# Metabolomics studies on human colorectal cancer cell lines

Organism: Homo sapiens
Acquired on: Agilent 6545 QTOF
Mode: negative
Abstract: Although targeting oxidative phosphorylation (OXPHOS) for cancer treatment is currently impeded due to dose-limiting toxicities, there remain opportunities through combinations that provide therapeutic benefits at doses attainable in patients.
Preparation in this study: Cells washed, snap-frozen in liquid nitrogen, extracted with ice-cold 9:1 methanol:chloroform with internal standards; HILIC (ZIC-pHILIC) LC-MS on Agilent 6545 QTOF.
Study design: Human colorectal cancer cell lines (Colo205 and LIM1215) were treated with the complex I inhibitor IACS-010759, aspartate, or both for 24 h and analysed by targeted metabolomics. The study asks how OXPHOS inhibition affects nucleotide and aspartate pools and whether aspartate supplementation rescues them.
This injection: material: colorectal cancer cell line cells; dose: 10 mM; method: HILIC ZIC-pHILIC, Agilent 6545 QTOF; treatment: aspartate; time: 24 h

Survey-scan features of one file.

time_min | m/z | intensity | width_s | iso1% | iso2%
23.39 | 310.922 | 5.4e3 | 15 | - | -
23.39 | 603.989 | 2.5e3 | 5 | - | -
23.42 | 326.035 | 4.8e3 | 4 | - | -
23.42 | 214.914 | 4.3e3 | 124 | - | -
23.44 | 310.902 | 1.1e4 | 142 | - | -
23.44 | 391.930 | 2.5e3 | 38 | - | -
23.47 | 120.053 | 5.2e3 | 28 | - | -
23.48 | 311.901 | 2.9e3 | 25 | - | -
23.51 | 257.925 | 2.7e3 | 59 | - | -
23.52 | 326.051 | 2.9e3 | 16 | - | -
23.56 | 352.097 | 5.3e3 | 33 | - | -
23.59 | 78.977 | 3.1e3 | 7 | - | -
23.60 | 178.910 | 2.4e3 | 103 | - | -
23.61 | 234.923 | 6.3e3 | 20 | - | -
23.61 | 293.912 | 2.7e3 | 7 | - | -
23.62 | 326.036 | 5.1e3 | 6 | - | -
23.70 | 293.911 | 2.4e3 | 16 | - | -
23.71 | 122.982 | 2.4e3 | 9 | - | -
23.73 | 281.003 | 2.6e3 | 16 | - | -
23.79 | 435.105 | 3.3e3 | 22 | - | -
23.81 | 154.077 | 3.3e3 | 49 | - | -
23.82 | 147.029 | 2.7e3 | 131 | - | -
23.85 | 352.859 | 4.0e3 | 59 | - | -
23.85 | 178.910 | 3.2e3 | 43 | - | -
23.88 | 78.977 | 3.3e3 | 16 | - | -
23.88 | 418.099 | 3.3e3 | 16 | - | -
23.91 | 313.952 | 4.3e3 | 47 | - | -
23.96 | 350.881 | 7.1e3 | 45 | - | -
23.96 | 204.935 | 2.7e3 | 51 | - | -
23.97 | 120.053 | 4.9e3 | 34 | - | -
24.00 | 274.881 | 1.0e4 | 8 | - | -
24.01 | 310.923 | 3.9e3 | 11 | - | -
24.01 | 234.940 | 3.3e3 | 11 | - | -
24.04 | 234.923 | 5.3e3 | 30 | - | -
24.04 | 202.943 | 4.0e3 | 33 | - | -
24.04 | 435.105 | 2.9e3 | 16 | - | -
24.04 | 228.932 | 2.6e3 | 26 | - | -
24.04 | 270.907 | 2.6e3 | 18 | - | -
24.06 | 177.896 | 8.2e3 | 60 | - | -
24.06 | 428.837 | 3.2e3 | 48 | - | -
24.07 | 469.944 | 2.6e3 | 277 | - | -
24.13 | 159.892 | 8.9e3 | 61 | - | -
24.15 | 352.097 | 2.9e3 | 25 | - | -
24.16 | 159.908 | 4.8e3 | 61 | - | -
24.16 | 178.894 | 3.9e3 | 43 | - | -
24.18 | 117.942 | 8.2e3 | 52 | - | -
24.18 | 118.929 | 6.1e3 | 34 | - | -
24.19 | 270.889 | 4.6e3 | 53 | - | -
24.23 | 96.990 | 5.2e3 | 7 | - | -
24.23 | 118.941 | 3.6e3 | 23 | - | -
24.25 | 274.884 | 1.1e4 | 64 | - | -
24.25 | 418.099 | 3.3e3 | 17 | - | -
24.26 | 99.938 | 1.2e4 | 57 | - | -
24.26 | 114.934 | 8.5e3 | 53 | - | -
24.26 | 1037.929 | 4.8e3 | 56 | 33 | -
24.26 | 177.912 | 4.4e3 | 58 | - | -
24.27 | 192.927 | 9.0e3 | 62 | - | -
24.29 | 326.036 | 3.9e3 | 5 | - | -
24.29 | 131.082 | 2.7e3 | 18 | - | -
24.30 | 156.960 | 4.9e3 | 5 | - | -
24.32 | 118.930 | 5.1e3 | 24 | - | -
24.33 | 114.947 | 4.8e3 | 47 | - | -
24.33 | 214.914 | 2.8e3 | 22 | - | -
24.36 | 1115.907 | 5.3e3 | 87 | - | -
24.38 | 174.900 | 3.0e3 | 53 | - | -
24.38 | 86.011 | 2.4e3 | 14 | - | -
24.39 | 78.978 | 2.7e3 | 16 | - | -
24.40 | 138.941 | 2.6e3 | 32 | - | -
24.41 | 197.907 | 3.2e3 | 51 | - | -
24.41 | 326.052 | 3.1e3 | 9 | - | -
24.43 | 96.990 | 4.7e3 | 4 | - | -
24.43 | 191.035 | 2.5e3 | 37 | - | -
24.45 | 156.945 | 6.1e3 | 7 | - | -
24.45 | 350.881 | 4.6e3 | 22 | - | -
24.45 | 156.959 | 3.6e3 | 9 | - | -
24.47 | 329.093 | 2.8e3 | 43 | - | -
24.49 | 178.893 | 3.6e3 | 11 | - | -
24.51 | 100.933 | 4.5e3 | 112 | - | -
24.52 | 120.053 | 4.1e3 | 13 | - | -
24.53 | 178.909 | 2.6e3 | 11 | - | -
24.54 | 326.051 | 2.8e3 | 7 | - | -
24.60 | 112.950 | 2.6e3 | 17 | - | -
24.65 | 237.142 | 5.6e3 | 107 | - | -
24.66 | 225.005 | 2.8e3 | 24 | - | -
24.67 | 112.937 | 5.1e3 | 18 | - | -
24.68 | 329.092 | 2.9e3 | 17 | - | -
24.69 | 144.060 | 2.5e3 | 26 | - | -
24.70 | 189.032 | 4.1e3 | 95 | - | -
24.70 | 170.997 | 3.3e3 | 108 | - | -
24.71 | 258.940 | 4.0e3 | 23 | - | -
24.71 | 178.893 | 2.5e3 | 11 | - | -
24.72 | 239.158 | 3.3e3 | 55 | - | -
24.72 | 197.974 | 2.5e3 | 49 | - | -
24.72 | 233.924 | 2.4e3 | 16 | - | -
24.74 | 116.982 | 2.8e3 | 51 | - | -
24.76 | 198.968 | 7.1e3 | 13 | - | -
24.76 | 326.031 | 5.4e3 | 69 | 24 | -
24.76 | 242.979 | 2.5e3 | 26 | - | -
24.78 | 177.897 | 4.1e3 | 8 | - | -
24.83 | 388.914 | 6.2e3 | 5 | - | -
